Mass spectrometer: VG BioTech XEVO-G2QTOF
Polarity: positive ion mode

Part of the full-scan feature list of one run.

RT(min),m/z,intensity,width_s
1.52,155.947,3.7e1,10
5.09,509.186,2.1e2,3
5.11,509.173,1.2e2,6
5.13,491.177,1.2e2,4
5.90,512.201,1.2e2,4
5.94,483.185,1.4e2,7
12.37,85.076,4.7e1,18
12.79,182.963,2.8e2,7
12.79,98.961,2.0e2,7
13.07,141.955,1.9e2,7
13.12,141.961,1.8e2,12
13.36,141.957,1.5e2,11
